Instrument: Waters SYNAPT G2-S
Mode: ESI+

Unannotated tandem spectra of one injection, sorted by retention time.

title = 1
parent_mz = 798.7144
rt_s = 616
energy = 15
"Peak m/z","relative abundance"
"87.0450","639"
"89.0602","885"
"725.9554","738"
"750.4670","599"
"772.0828","578"
"773.1536","672"
"775.6309","766"
"783.2208","595"
"785.8734","571"
"787.4934","792"
"795.3157","593"
"796.9017","999"
"797.0964","868"
"797.1541","663"
"797.1710","865"
"798.7181","684"
END

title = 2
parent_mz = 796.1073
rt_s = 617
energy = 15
"Peak m/z","relative abundance"
"89.0596","471"
"133.0872","577"
"213.1101","581"
"338.7090","464"
"401.2367","513"
"420.5053","641"
"694.7102","501"
"699.1561","999"
"708.4481","452"
"709.1213","479"
"718.8765","735"
"753.4731","545"
"759.2587","501"
"761.8716","483"
"765.4244","501"
"768.3138","486"
"768.4697","614"
"780.9910","709"
"781.4886","543"
"782.4896","703"
"782.8772","716"
"783.4884","493"
END

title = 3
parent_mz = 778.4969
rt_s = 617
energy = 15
"Peak m/z","relative abundance"
"89.0599","92"
"133.0862","66"
"199.0956","65"
"362.0236","47"
"522.3323","53"
"607.3851","52"
"695.4330","61"
"713.9164","50"
"732.4594","49"
"737.1151","50"
"738.4558","63"
"741.6686","55"
"744.8571","61"
"749.4822","53"
"750.2749","57"
"753.3991","50"
"760.9271","52"
"768.1404","78"
"776.6882","76"
"776.8803","161"
"776.9813","96"
"778.4944","999"
END

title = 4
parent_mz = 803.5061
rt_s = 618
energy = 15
"Peak m/z","relative abundance"
"477.2794","118"
"655.3987","195"
"678.2611","165"
"724.6777","121"
"725.6432","137"
"756.6536","118"
"760.9519","125"
"763.9849","125"
"769.4513","112"
"770.4833","217"
"770.6888","117"
"771.1012","115"
"775.8028","109"
"778.1401","287"
"781.1418","162"
"789.0056","145"
"789.5152","136"
"791.4895","150"
"796.6758","112"
"801.8436","148"
"802.0054","161"
"803.4977","999"
END

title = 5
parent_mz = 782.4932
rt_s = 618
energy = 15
"Peak m/z","relative abundance"
"89.0598","31"
"184.0730","85"
"506.3050","33"
"667.2686","49"
"669.4161","34"
"694.4358","37"
"707.1688","33"
"712.4376","41"
"713.2215","32"
"739.3246","54"
"741.7090","48"
"750.0562","35"
"753.2708","50"
"755.7872","33"
"758.0361","46"
"758.1324","52"
"763.9249","43"
"767.4867","45"
"770.6923","84"
"772.8286","31"
"773.9689","34"
"782.4899","999"
END

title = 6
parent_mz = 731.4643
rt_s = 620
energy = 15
"Peak m/z","relative abundance"
"89.0586","149"
"504.3121","117"
"571.1095","160"
"608.3793","133"
"667.4130","173"
"685.0904","122"
"685.2460","143"
"686.0239","138"
"694.6951","153"
"701.9515","111"
"702.7628","140"
"703.4387","121"
"709.4380","128"
"710.4324","175"
"712.0984","144"
"717.8460","127"
"719.4490","150"
"720.0897","137"
"724.4572","137"
"724.7133","108"
"731.4534","999"
"731.4668","897"
END

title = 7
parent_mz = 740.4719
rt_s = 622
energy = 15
"Peak m/z","relative abundance"
"89.0599","827"
"145.1229","532"
"508.1089","484"
"513.9813","532"
"520.1804","563"
"537.1476","625"
"569.8544","505"
"687.9400","624"
"710.0397","487"
"713.5333","662"
"713.6367","738"
"716.4583","686"
"719.6130","707"
"719.9671","646"
"724.4303","659"
"726.6431","753"
"726.8436","786"
"728.5652","776"
"732.2697","717"
"735.4734","553"
"737.9006","584"
"740.4776","999"
END

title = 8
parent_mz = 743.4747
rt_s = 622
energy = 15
"Peak m/z","relative abundance"
"465.9342","258"
"608.1368","258"
"642.2442","256"
"697.9468","416"
"703.4459","258"
"704.4221","258"
"706.4197","252"
"709.4417","358"
"714.8519","278"
"716.9304","361"
"718.8964","381"
"732.6684","496"
"733.0727","277"
"733.6122","405"
"733.9557","278"
"738.0475","354"
"741.4482","327"
"741.6720","316"
"741.7136","451"
"741.7321","383"
"741.9664","372"
"743.4754","999"
END

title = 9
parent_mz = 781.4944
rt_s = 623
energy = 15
"Peak m/z","relative abundance"
"89.0594","140"
"184.0725","453"
"614.5600","131"
"679.6281","170"
"694.9188","148"
"714.8458","134"
"747.3384","136"
"749.8795","156"
"752.6624","132"
"753.2851","134"
"754.3241","139"
"760.9822","137"
"767.2404","139"
"767.4863","176"
"767.7325","162"
"770.2740","158"
"770.2886","208"
"770.6844","200"
"775.5989","181"
"778.9985","194"
"779.8900","267"
"781.5010","999"
END

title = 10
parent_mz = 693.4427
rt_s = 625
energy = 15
"Peak m/z","relative abundance"
"89.0600","642"
"199.0952","490"
"435.2629","518"
"446.2727","614"
"456.2783","523"
"483.3023","514"
"513.6580","699"
"602.3827","561"
"603.0380","614"
"645.5635","661"
"649.1010","509"
"659.7366","652"
"666.7886","542"
"670.4155","659"
"677.0318","504"
"680.2258","509"
"682.4219","650"
"683.2255","932"
"684.7504","999"
"687.6791","694"
"690.6639","947"
"691.5092","509"
END

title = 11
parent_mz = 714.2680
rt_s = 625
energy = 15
"Peak m/z","relative abundance"
"89.0616","258"
"133.0852","337"
"365.2197","256"
"576.3546","252"
"585.6104","306"
"606.7812","254"
"616.3611","300"
"621.3886","261"
"631.3280","286"
"667.7376","258"
"667.8399","387"
"671.8073","278"
"683.0244","268"
"683.2188","412"
"685.2712","278"
"686.4298","314"
"702.8575","400"
"703.4423","999"
"705.7749","325"
"712.6179","533"
"712.6427","471"
"714.2782","464"
END

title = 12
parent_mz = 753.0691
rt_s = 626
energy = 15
"Peak m/z","relative abundance"
"213.1092","80"
"446.2615","69"
"467.2950","66"
"505.3045","74"
"661.0070","75"
"694.4295","127"
"721.7694","85"
"722.2736","63"
"724.0585","79"
"726.3266","72"
"727.4506","64"
"728.0601","69"
"731.1177","91"
"732.4490","91"
"741.4631","71"
"741.8571","77"
"741.8774","69"
"743.7943","74"
"743.9542","75"
"753.0737","999"
END

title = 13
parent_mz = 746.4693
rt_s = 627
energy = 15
"Peak m/z","relative abundance"
"89.0592","108"
"549.3355","72"
"624.3995","73"
"624.8862","90"
"684.1805","108"
"692.0187","95"
"714.8401","119"
"718.2482","94"
"718.7711","134"
"724.1612","74"
"727.9477","140"
"730.9663","114"
"731.2272","78"
"731.7730","72"
"732.8564","110"
"735.2609","97"
"736.4650","92"
"736.6295","99"
"736.9361","79"
"741.4617","87"
"743.2340","92"
"746.4628","999"
END

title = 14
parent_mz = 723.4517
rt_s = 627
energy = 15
"Peak m/z","relative abundance"
"89.0596","114"
"177.1109","44"
"447.2694","41"
"489.2957","47"
"501.2982","41"
"505.0612","46"
"520.0630","54"
"545.3274","42"
"625.5659","50"
"686.2383","42"
"695.4414","65"
"697.0880","53"
"697.1088","50"
"697.4318","72"
"698.3632","42"
"699.4481","102"
"704.4235","46"
"708.9587","52"
"709.2761","48"
"715.0465","84"
"721.9329","53"
"723.4534","999"
END

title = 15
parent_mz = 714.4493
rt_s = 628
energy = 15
"Peak m/z","relative abundance"
"133.0870","459"
"177.1126","599"
"234.1478","434"
"461.2830","537"
"502.4918","452"
"547.3445","469"
"560.4368","445"
"583.0241","517"
"585.8401","455"
"664.1111","475"
"668.2225","452"
"675.4006","999"
"680.7504","459"
"687.9271","459"
"688.0985","441"
"688.4362","446"
"689.2258","619"
"695.0029","524"
"695.4167","588"
"705.4277","568"
"709.4385","496"
"711.7603","496"
END

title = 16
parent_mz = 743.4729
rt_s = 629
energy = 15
"Peak m/z","relative abundance"
"628.4055","245"
"654.1987","292"
"658.3994","186"
"668.4268","196"
"684.7448","181"
"685.2458","255"
"688.4181","194"
"697.2710","183"
"706.0425","701"
"714.9495","203"
"715.4412","180"
"715.6456","261"
"717.1749","180"
"724.2891","191"
"729.7820","194"
"731.9564","256"
"732.7794","219"
"734.3087","203"
"740.8743","191"
"743.4695","999"
END

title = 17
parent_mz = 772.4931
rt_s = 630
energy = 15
"Peak m/z","relative abundance"
"359.2021","368"
"391.9981","351"
"589.3671","311"
"604.5420","313"
"669.2727","321"
"701.1571","342"
"735.4665","321"
"736.2753","594"
"738.2790","318"
"738.9510","342"
"743.9609","307"
"744.6588","292"
"745.7849","389"
"748.4582","608"
"756.7290","333"
"760.8020","557"
"761.4775","343"
"762.9872","333"
"763.8026","292"
"765.3015","436"
"770.8835","519"
"772.5042","999"
END

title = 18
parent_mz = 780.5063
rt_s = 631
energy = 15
"Peak m/z","relative abundance"
"89.0598","902"
"607.3616","680"
"715.3777","617"
"725.6991","873"
"726.9684","690"
"738.4406","680"
"744.4630","603"
"747.2684","917"
"747.6647","661"
"749.1672","714"
"753.4697","724"
"755.9481","589"
"758.6334","675"
"761.4834","762"
"764.2644","772"
"764.8868","781"
"767.8692","724"
"768.0840","999"
"770.3472","839"
"770.4973","887"
"772.3278","642"
"778.8636","632"
END

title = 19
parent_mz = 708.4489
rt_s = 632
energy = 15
"Peak m/z","relative abundance"
"387.9196","153"
"428.0074","151"
"431.2639","152"
"461.0154","145"
"475.7746","146"
"495.1237","188"
"525.3013","167"
"630.7903","168"
"638.3859","183"
"641.2303","145"
"660.7374","159"
"665.4150","235"
"673.4411","150"
"677.5754","141"
"679.9224","240"
"682.4259","234"
"687.5948","216"
"689.3629","144"
"695.4158","149"
"697.0187","157"
"697.4253","153"
"708.4489","999"
END

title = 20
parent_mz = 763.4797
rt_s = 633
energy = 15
"Peak m/z","relative abundance"
"89.0602","463"
"250.9890","257"
"323.7054","236"
"417.2402","235"
"475.2901","241"
"567.1094","207"
"579.4861","215"
"665.0858","216"
"665.4196","296"
"706.4349","300"
"725.4603","241"
"726.8506","225"
"736.4619","343"
"738.4832","250"
"743.5379","266"
"748.7289","265"
"750.2632","390"
"750.3345","221"
"750.4694","225"
"752.6714","214"
"753.2850","257"
"763.4841","999"
END

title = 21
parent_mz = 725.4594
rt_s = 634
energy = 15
"Peak m/z","relative abundance"
"87.0444","296"
"89.0583","285"
"438.2696","217"
"602.3717","288"
"628.8939","219"
"641.1413","252"
"677.0271","379"
"691.7650","215"
"694.5308","296"
"696.9144","236"
"696.9377","333"
"704.2803","406"
"704.4421","238"
"712.2295","257"
"714.4305","340"
"714.8400","226"
"715.4355","555"
"717.7706","277"
"723.8475","375"
"723.9471","259"
"725.4499","999"
"725.4642","388"
END

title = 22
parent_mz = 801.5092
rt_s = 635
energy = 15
"Peak m/z","relative abundance"
"351.9643","396"
"491.2963","367"
"509.9717","374"
"664.9171","473"
"696.1012","484"
"713.9464","451"
"735.4626","464"
"746.0537","459"
"746.4730","612"
"763.3121","444"
"763.4915","359"
"763.7292","385"
"768.0683","814"
"768.2513","582"
"770.4655","473"
"773.6766","671"
"776.2443","426"
"777.3274","400"
"785.5781","447"
"788.2933","411"
"791.9937","818"
"801.5190","999"
END

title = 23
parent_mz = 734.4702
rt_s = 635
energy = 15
"Peak m/z","relative abundance"
"89.0589","186"
"403.2301","169"
"583.3424","317"
"622.3917","152"
"642.4117","358"
"659.2194","165"
"689.7668","227"
"694.4423","173"
"697.4415","166"
"697.6964","161"
"703.4332","191"
"704.0988","187"
"709.4379","259"
"717.4435","203"
"720.0436","161"
"720.4536","199"
"721.0615","203"
"724.9525","207"
"732.8189","210"
"732.9677","169"
"734.4660","999"
"734.4765","403"
END

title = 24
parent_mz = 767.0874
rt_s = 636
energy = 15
"Peak m/z","relative abundance"
"89.0600","547"
"403.2332","452"
"540.3367","551"
"551.3372","455"
"589.7697","404"
"607.7111","432"
"697.2318","489"
"700.6100","384"
"708.6940","384"
"711.8563","428"
"727.8768","404"
"738.9516","398"
"743.6418","812"
"747.4526","730"
"749.3176","401"
"750.9440","469"
"755.4796","506"
"756.6885","428"
"756.8620","775"
"765.0321","489"
"765.4877","999"
"767.0956","636"
END

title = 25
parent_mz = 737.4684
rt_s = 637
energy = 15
"Peak m/z","relative abundance"
"394.2467","449"
"534.8310","325"
"563.2056","416"
"586.3720","331"
"612.3929","322"
"646.8801","367"
"672.4113","562"
"680.0815","376"
"697.4465","370"
"711.7697","393"
"713.6417","608"
"714.1187","362"
"716.1913","421"
"717.0906","331"
"718.8909","545"
"719.9526","322"
"723.4470","388"
"724.0505","934"
"724.4339","475"
"728.7808","469"
"735.6854","430"
"737.4697","999"
END

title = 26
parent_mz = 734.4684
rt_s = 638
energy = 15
"Peak m/z","relative abundance"
"89.0599","183"
"213.1125","139"
"475.2912","183"
"503.9724","139"
"581.3558","200"
"651.1924","144"
"657.3896","135"
"664.4062","171"
"668.4099","172"
"680.4534","162"
"685.6345","186"
"700.4437","145"
"704.1340","172"
"704.9384","253"
"709.4444","330"
"711.0110","166"
"717.6605","153"
"723.9331","132"
"724.4493","188"
"724.6080","259"
"730.1635","230"
"734.4667","999"
END

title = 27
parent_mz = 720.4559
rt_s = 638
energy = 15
"Peak m/z","relative abundance"
"89.0591","862"
"357.2202","561"
"449.7818","453"
"519.9235","543"
"539.0165","664"
"541.3246","466"
"620.2422","651"
"637.5770","591"
"640.8851","595"
"651.4097","765"
"659.4065","513"
"678.0226","578"
"690.0155","461"
"694.6339","617"
"696.9374","509"
"697.1501","513"
"705.0937","530"
"707.7421","608"
"711.1859","634"
"715.5930","505"
"718.7889","655"
"720.4481","999"
END

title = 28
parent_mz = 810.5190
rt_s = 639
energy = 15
"Peak m/z","relative abundance"
"184.0730","412"
"625.6428","171"
"662.1422","169"
"694.8317","270"
"699.1027","162"
"699.9551","236"
"706.4326","216"
"745.3724","175"
"747.0851","229"
"764.2774","221"
"774.9966","177"
"782.0949","188"
"782.5099","198"
"784.9829","166"
"785.4728","166"
"793.8631","204"
"796.0155","281"
"796.5107","177"
"800.0979","204"
"800.1676","184"
"809.0134","282"
"810.5221","999"
END

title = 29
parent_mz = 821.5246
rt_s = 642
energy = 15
"Peak m/z","relative abundance"
"684.4103","270"
"724.1312","235"
"756.0859","391"
"756.7064","226"
"760.9745","228"
"771.2438","266"
"785.1008","279"
"788.8785","232"
"790.6898","248"
"792.1321","262"
"793.2703","324"
"793.4916","340"
"794.0785","237"
"794.4888","326"
"807.2805","248"
"807.5006","314"
"807.5192","243"
"808.4981","239"
"808.6907","349"
"811.8448","246"
"814.3065","228"
"821.5272","999"
END

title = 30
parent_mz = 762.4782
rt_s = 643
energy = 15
"Peak m/z","relative abundance"
"268.8284","188"
"453.2615","198"
"494.7874","202"
"529.5726","202"
"669.7153","196"
"680.9081","228"
"705.4117","185"
"706.4733","202"
"716.8475","221"
"726.8621","274"
"727.4397","177"
"733.4591","202"
"733.6285","217"
"741.4592","176"
"745.2137","216"
"745.4501","181"
"746.6218","405"
"747.4891","254"
"748.2646","179"
"749.1954","316"
"758.6726","228"
"762.4852","999"
END

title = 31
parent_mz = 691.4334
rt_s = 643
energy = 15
"Peak m/z","relative abundance"
"89.0595","221"
"133.0879","130"
"443.3037","120"
"464.2734","132"
"549.3373","150"
"563.1375","325"
"581.1099","167"
"593.1182","170"
"623.0430","199"
"626.3751","134"
"650.4061","178"
"659.4200","175"
"665.2547","262"
"665.4053","413"
"667.6206","155"
"668.2496","160"
"674.8048","144"
"679.9332","268"
"682.0894","181"
"686.1743","131"
"689.5914","187"
"691.4365","999"
END

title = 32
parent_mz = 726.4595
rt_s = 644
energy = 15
"Peak m/z","relative abundance"
"177.1109","66"
"193.1292","61"
"490.3062","69"
"592.2107","72"
"616.6295","65"
"644.1396","107"
"644.3893","68"
"659.9047","74"
"664.4151","73"
"691.7657","101"
"693.8355","67"
"694.4405","67"
"699.5955","61"
"700.2283","75"
"705.6059","96"
"706.7687","62"
"708.4506","88"
"711.9492","108"
"712.4565","121"
"712.5969","85"
"714.7856","67"
"726.4546","999"
END

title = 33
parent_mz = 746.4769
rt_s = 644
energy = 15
"Peak m/z","relative abundance"
"89.0603","253"
"419.7586","204"
"607.1378","210"
"645.9916","265"
"662.5959","253"
"687.4120","214"
"699.0999","196"
"712.6553","195"
"713.8715","288"
"719.1022","195"
"731.4542","297"
"732.2880","205"
"733.0503","301"
"735.2576","222"
"735.4606","228"
"735.6586","249"
"736.6140","207"
"738.2967","267"
"739.9008","195"
"744.4678","562"
"744.9726","249"
"746.4705","999"
END

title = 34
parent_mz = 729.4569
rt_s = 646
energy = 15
"Peak m/z","relative abundance"
"317.1762","77"
"468.7795","95"
"644.0851","60"
"675.0712","64"
"697.6933","63"
"699.6141","95"
"699.7760","72"
"699.9482","61"
"705.4215","59"
"707.8785","75"
"709.7209","76"
"711.4401","67"
"712.0429","84"
"712.2100","61"
"712.4510","68"
"717.1068","75"
"717.4489","148"
"718.0540","73"
"719.6022","67"
"721.4523","64"
"726.3676","62"
"729.4576","999"
END

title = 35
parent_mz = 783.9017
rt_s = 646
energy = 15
"Peak m/z","relative abundance"
"184.0720","787"
"184.0773","508"
"595.3835","497"
"626.4084","742"
"689.9045","580"
"701.9030","641"
"703.5562","541"
"730.0508","598"
"746.4407","611"
"747.0692","589"
"753.1343","538"
"755.1492","620"
"756.7637","772"
"759.2287","677"
"770.4946","837"
"770.6825","877"
"772.4803","999"
"772.6450","904"
"782.2285","618"
"782.2545","832"
"782.3077","925"
"783.9020","734"
END

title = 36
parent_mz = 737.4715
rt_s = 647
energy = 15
"Peak m/z","relative abundance"
"494.8027","106"
"512.8079","117"
"593.3618","111"
"643.0693","118"
"686.4916","105"
"692.2736","146"
"700.8335","125"
"703.4383","146"
"708.2900","179"
"709.4426","102"
"711.7879","108"
"712.0413","134"
"717.8809","161"
"724.1243","138"
"726.6088","160"
"726.8675","162"
"728.8569","144"
"729.0146","145"
"735.4696","138"
"735.8645","147"
"735.9509","123"
"737.4672","999"
END

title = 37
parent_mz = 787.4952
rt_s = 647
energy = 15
"Peak m/z","relative abundance"
"133.0843","145"
"184.0743","156"
"329.1936","102"
"487.8905","135"
"641.2461","152"
"682.0936","105"
"712.6025","177"
"731.4476","179"
"738.2941","119"
"748.4078","175"
"756.2904","115"
"756.3457","107"
"759.0797","442"
"760.9825","114"
"770.7392","151"
"771.2412","116"
"774.2711","107"
"776.0963","257"
"778.3023","126"
"782.4868","98"
"785.9103","124"
"787.4940","999"
END

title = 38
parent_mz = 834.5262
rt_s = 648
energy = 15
"Peak m/z","relative abundance"
"470.3135","234"
"575.9594","159"
"635.4160","181"
"718.8825","179"
"729.8514","247"
"752.7977","161"
"787.3291","206"
"791.9924","175"
"795.1819","187"
"802.7141","186"
"809.3372","170"
"811.8130","179"
"817.0376","175"
"821.4667","172"
"826.5354","181"
"829.7903","222"
"832.7785","222"
"834.5225","999"
"834.5377","924"
END

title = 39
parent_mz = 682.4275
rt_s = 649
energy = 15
"Peak m/z","relative abundance"
"89.0585","178"
"158.1886","148"
"164.1061","156"
"213.1109","186"
"373.2218","167"
"415.2623","160"
"461.2837","156"
"525.0043","184"
"557.9995","162"
"581.8685","169"
"582.3707","144"
"587.6959","154"
"600.3828","141"
"636.3885","194"
"658.0854","142"
"658.2488","250"
"668.4180","216"
"670.6243","217"
"671.4304","189"
"671.6140","145"
"673.5899","142"
"682.4278","999"
END

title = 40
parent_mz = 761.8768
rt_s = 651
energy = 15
"Peak m/z","relative abundance"
"89.0598","225"
"184.0722","356"
"487.2936","255"
"523.3265","269"
"685.2682","195"
"691.4272","238"
"704.6071","201"
"712.1961","276"
"729.6631","251"
"730.7986","195"
"733.7891","297"
"738.8975","415"
"742.1317","194"
"745.0303","315"
"748.1277","238"
"748.4614","370"
"749.6702","244"
"750.2676","266"
"751.3069","257"
"760.2134","543"
"761.8684","999"
"761.8825","614"
END

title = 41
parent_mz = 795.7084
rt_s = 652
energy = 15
"Peak m/z","relative abundance"
"411.2475","464"
"425.2718","343"
"588.2046","437"
"602.8785","562"
"626.8784","737"
"653.2383","374"
"694.7638","394"
"737.4384","449"
"760.6357","456"
"762.4744","686"
"772.4974","472"
"778.7124","640"
"779.3466","823"
"781.3438","386"
"783.3970","476"
"790.7548","560"
"791.9913","495"
"792.5488","378"
"793.4983","429"
"793.8986","402"
"793.9944","367"
"794.0938","999"
END

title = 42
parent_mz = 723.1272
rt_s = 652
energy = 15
"Peak m/z","relative abundance"
"133.0863","426"
"359.2023","459"
"431.2719","410"
"476.2893","497"
"502.3237","847"
"525.0291","459"
"556.8437","999"
"566.3495","450"
"607.8700","492"
"639.3952","468"
"656.9310","417"
"669.3621","511"
"669.7466","611"
"670.7237","412"
"691.4346","711"
"692.0361","478"
"696.6583","412"
"698.7628","459"
"709.0715","478"
"709.2240","540"
"714.5936","578"
"723.1215","762"
END

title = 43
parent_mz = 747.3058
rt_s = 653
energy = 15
"Peak m/z","relative abundance"
"489.2930","495"
"519.9720","538"
"539.6629","543"
"559.8371","466"
"561.3602","576"
"562.3480","475"
"595.3754","461"
"599.6187","504"
"635.3831","624"
"664.4216","471"
"679.4128","672"
"688.4394","548"
"688.8436","999"
"703.0324","653"
"724.2963","548"
"734.4559","576"
"735.2581","562"
"735.4487","471"
"735.6517","951"
"738.4510","672"
"738.8048","624"
"745.6845","480"
END

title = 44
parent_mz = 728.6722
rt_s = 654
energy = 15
"Peak m/z","relative abundance"
"166.0933","488"
"377.2200","520"
"417.2425","544"
"420.2120","525"
"431.2753","584"
"450.2783","525"
"552.1069","549"
"553.3389","638"
"612.9863","595"
"650.0661","492"
"657.9188","502"
"691.2309","511"
"691.2480","535"
"691.4332","639"
"693.4359","562"
"703.4388","708"
"715.4404","999"
"719.1059","579"
"719.1203","532"
"723.2426","572"
"723.4628","581"
"726.9725","525"
END

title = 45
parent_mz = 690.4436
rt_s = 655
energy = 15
"Peak m/z","relative abundance"
"133.0861","507"
"387.2232","505"
"403.2291","521"
"467.2854","532"
"479.2923","607"
"521.3213","585"
"530.9304","660"
"553.4019","532"
"592.7145","704"
"626.0406","999"
"632.8004","537"
"633.8382","725"
"636.0566","510"
"636.4139","802"
"662.0157","698"
"665.0796","559"
"666.4899","698"
"666.6648","467"
"670.9459","580"
"671.6968","515"
"679.4209","537"
"680.4204","591"
END

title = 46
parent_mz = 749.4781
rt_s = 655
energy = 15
"Peak m/z","relative abundance"
"89.0603","136"
"457.2703","97"
"557.0189","109"
"565.3487","97"
"565.8513","95"
"621.7053","94"
"652.7963","112"
"659.4084","111"
"679.4144","100"
"701.9265","98"
"709.1055","140"
"717.8525","104"
"720.6533","139"
"720.8500","121"
"723.9485","207"
"735.6683","99"
"738.0649","148"
"738.6217","122"
"740.9608","117"
"744.3616","104"
"747.9766","203"
"749.4807","999"
END

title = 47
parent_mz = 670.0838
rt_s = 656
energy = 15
"Peak m/z","relative abundance"
"89.0590","367"
"186.1245","413"
"409.9929","402"
"495.5763","381"
"497.8089","374"
"517.9940","505"
"522.3223","346"
"523.3292","463"
"527.7321","445"
"562.6659","417"
"587.8721","353"
"589.7240","413"
"594.8439","343"
"607.3813","428"
"624.8936","318"
"659.0236","569"
"660.0748","321"
"660.2435","357"
"664.0295","360"
"668.0901","402"
"670.0793","558"
"670.0930","999"
END

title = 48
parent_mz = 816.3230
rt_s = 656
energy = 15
"Peak m/z","relative abundance"
"89.0593","422"
"368.8799","434"
"469.9557","414"
"534.3251","585"
"713.4518","466"
"745.7025","517"
"748.6617","474"
"765.8145","768"
"767.6712","490"
"775.2532","517"
"778.6876","514"
"784.9086","521"
"785.0964","470"
"785.7994","509"
"788.2861","462"
"799.7524","593"
"800.2601","585"
"802.8864","565"
"805.5641","414"
"805.7100","577"
"806.6410","422"
"816.3284","999"
END

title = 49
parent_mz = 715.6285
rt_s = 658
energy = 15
"Peak m/z","relative abundance"
"60.9629","416"
"89.0602","999"
"199.0966","448"
"507.9136","416"
"548.0029","435"
"559.3963","516"
"562.9462","462"
"613.6290","457"
"621.3750","448"
"622.8768","467"
"659.9770","516"
"670.1513","453"
"677.2450","982"
"677.9138","480"
"682.2230","546"
"682.8446","444"
"686.4301","498"
"691.6309","747"
"694.7727","684"
"697.2190","448"
"700.2308","742"
"703.6218","417"
END

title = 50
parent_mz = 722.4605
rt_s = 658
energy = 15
"Peak m/z","relative abundance"
"89.0586","897"
"133.0863","634"
"325.8837","775"
"543.1494","685"
"584.3522","640"
"606.5704","890"
"620.7213","640"
"639.4095","698"
"643.1750","794"
"650.7237","660"
"673.4198","688"
"683.9169","871"
"688.8256","653"
"699.7541","999"
"707.0302","781"
"708.8444","679"
"712.1147","948"
"712.2302","656"
"720.0007","852"
"720.6508","711"
"720.8591","660"
"722.4626","973"
END

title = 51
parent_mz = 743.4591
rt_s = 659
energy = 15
"Peak m/z","relative abundance"
"89.0591","329"
"447.0679","334"
"457.2734","225"
"485.9635","213"
"548.8647","195"
"642.6558","253"
"707.9644","273"
"708.9021","185"
"711.8579","236"
"714.9440","250"
"716.5462","297"
"717.6570","185"
"717.8456","257"
"720.0189","190"
"729.8600","324"
"731.7885","215"
"732.2520","213"
"733.2987","218"
"734.2936","257"
"734.8190","223"
"741.7270","230"
"743.4560","999"
END

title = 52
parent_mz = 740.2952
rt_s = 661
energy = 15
"Peak m/z","relative abundance"
"381.3842","250"
"449.9566","233"
"452.8556","259"
"592.3599","273"
"633.3852","334"
"668.5978","228"
"691.8464","233"
"702.0892","230"
"703.4492","500"
"709.0541","501"
"709.1080","424"
"710.4449","239"
"720.9462","228"
"729.2756","343"
"730.7587","307"
"731.1231","571"
"732.4504","268"
"738.4587","335"
"738.6601","918"
"738.7349","229"
"738.7482","325"
"738.7914","999"
END

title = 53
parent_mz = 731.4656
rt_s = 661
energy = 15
"Peak m/z","relative abundance"
"359.2015","390"
"403.2253","409"
"416.2585","448"
"427.2635","420"
"554.3389","391"
"608.3862","370"
"634.7826","381"
"636.1075","384"
"640.3896","526"
"681.6739","526"
"685.0682","338"
"692.6412","391"
"697.9030","366"
"700.8586","381"
"701.6071","341"
"705.2949","430"
"705.4830","455"
"717.8556","327"
"718.6519","619"
"719.9376","345"
"721.8661","455"
"731.4731","999"
END

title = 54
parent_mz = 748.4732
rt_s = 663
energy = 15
"Peak m/z","relative abundance"
"89.0600","199"
"177.1136","206"
"447.2706","196"
"498.8148","179"
"554.3550","203"
"587.6855","262"
"602.7044","335"
"684.0960","187"
"703.9652","219"
"709.4440","256"
"715.9539","250"
"717.1254","262"
"723.0850","275"
"723.7881","188"
"723.8780","209"
"732.2701","193"
"736.2501","200"
"736.2694","190"
"738.7527","265"
"740.4514","180"
"746.4857","190"
"748.4669","999"
END

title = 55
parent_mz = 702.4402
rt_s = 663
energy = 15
"Peak m/z","relative abundance"
"89.0604","466"
"159.1378","483"
"199.0936","555"
"213.1063","622"
"398.2377","522"
"406.2577","649"
"428.2574","544"
"529.8283","899"
"537.3474","500"
"569.5995","500"
"579.1905","999"
"580.3721","477"
"585.1061","611"
"649.4127","571"
"650.8037","883"
"674.2331","750"
"676.0577","622"
"682.5615","522"
"683.7675","655"
"688.0229","527"
"689.8242","572"
"691.2400","555"
END

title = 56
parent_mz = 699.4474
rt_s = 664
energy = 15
"Peak m/z","relative abundance"
"381.2318","552"
"488.8145","670"
"490.3022","495"
"500.5573","438"
"520.3122","574"
"534.6682","526"
"574.5535","999"
"578.3456","850"
"630.9911","530"
"643.4026","530"
"644.4072","666"
"652.3969","771"
"661.0757","438"
"667.6808","530"
"673.8395","688"
"674.0403","552"
"675.0143","552"
"680.0864","574"
"683.0273","552"
"687.1012","946"
"688.3185","464"
"692.1100","653"
END

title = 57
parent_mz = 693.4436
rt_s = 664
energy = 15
"Peak m/z","relative abundance"
"89.0607","463"
"498.0541","166"
"524.9136","305"
"531.8273","189"
"539.8481","199"
"541.0803","344"
"583.0165","233"
"616.8460","165"
"635.9076","168"
"640.7612","178"
"665.4146","246"
"667.7444","210"
"668.0879","166"
"671.5554","208"
"671.8489","233"
"679.7624","220"
"680.2343","284"
"684.4359","274"
"684.4619","182"
"684.9478","193"
"691.7637","231"
"693.4476","999"
END

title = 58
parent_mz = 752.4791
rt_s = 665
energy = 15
"Peak m/z","relative abundance"
"373.2224","102"
"440.9417","153"
"449.9470","115"
"475.3021","100"
"547.3467","103"
"573.0105","118"
"620.7050","131"
"653.0759","102"
"671.1084","115"
"699.9177","127"
"723.0934","121"
"729.1562","128"
"734.7581","103"
"735.2433","105"
"735.4431","102"
"737.1730","115"
"740.2877","100"
"740.8697","366"
"741.0671","100"
"741.7791","150"
"750.0179","111"
"752.4767","999"
END

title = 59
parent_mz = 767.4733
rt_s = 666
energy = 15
"Peak m/z","relative abundance"
"195.1126","409"
"547.3380","423"
"582.3517","508"
"636.8734","426"
"692.7594","351"
"715.2204","377"
"729.4395","370"
"739.4498","439"
"740.6384","999"
"744.6356","449"
"744.6570","380"
"747.3018","665"
"752.2184","413"
"752.4754","655"
"753.2804","446"
"756.3318","436"
"756.4718","379"
"757.3322","432"
"765.8142","437"
"767.4634","575"
END

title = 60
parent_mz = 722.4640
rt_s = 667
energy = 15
"Peak m/z","relative abundance"
"89.0594","980"
"211.1449","542"
"526.5803","553"
"534.3199","700"
"548.3535","778"
"552.0905","588"
"596.6175","533"
"623.8898","542"
"670.4219","698"
"673.9126","524"
"674.4188","640"
"686.3041","663"
"688.2510","963"
"690.1945","524"
"691.9252","622"
"694.7753","519"
"697.4300","611"
"709.0911","571"
"711.6467","726"
"711.9461","657"
"715.2976","588"
"722.4586","999"
END

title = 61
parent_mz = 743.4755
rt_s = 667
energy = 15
"Peak m/z","relative abundance"
"89.0605","172"
"542.9577","179"
"559.2992","120"
"622.9625","119"
"656.0562","125"
"656.2152","112"
"700.8083","110"
"707.6873","130"
"711.6444","162"
"712.0544","109"
"713.9372","125"
"714.3387","124"
"716.4632","153"
"718.9519","133"
"731.0282","176"
"731.1368","131"
"731.4203","137"
"731.8712","112"
"732.4536","135"
"732.4634","457"
"732.8730","186"
"743.4656","999"
END

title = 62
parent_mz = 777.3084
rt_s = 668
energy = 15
"Peak m/z","relative abundance"
"89.0596","473"
"523.3258","320"
"533.3355","539"
"548.0010","333"
"572.0234","370"
"575.4981","470"
"615.5162","330"
"667.5860","423"
"679.4285","426"
"694.9438","423"
"711.5997","423"
"727.9114","373"
"738.4761","594"
"740.6801","373"
"745.7988","383"
"752.7318","350"
"765.3223","320"
"765.6522","416"
"768.4819","413"
"775.4968","486"
"775.7009","749"
"777.3155","999"
END

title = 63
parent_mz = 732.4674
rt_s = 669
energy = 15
"Peak m/z","relative abundance"
"227.1262","45"
"445.2737","77"
"484.1042","45"
"502.8287","42"
"584.3673","42"
"630.4006","41"
"635.7850","41"
"641.7555","45"
"645.9825","53"
"665.4150","59"
"672.0165","42"
"675.4164","41"
"695.8531","50"
"696.9259","58"
"702.9358","81"
"705.4282","47"
"710.1028","51"
"710.4291","54"
"716.7702","85"
"721.2844","56"
"721.6511","41"
"732.4665","999"
END
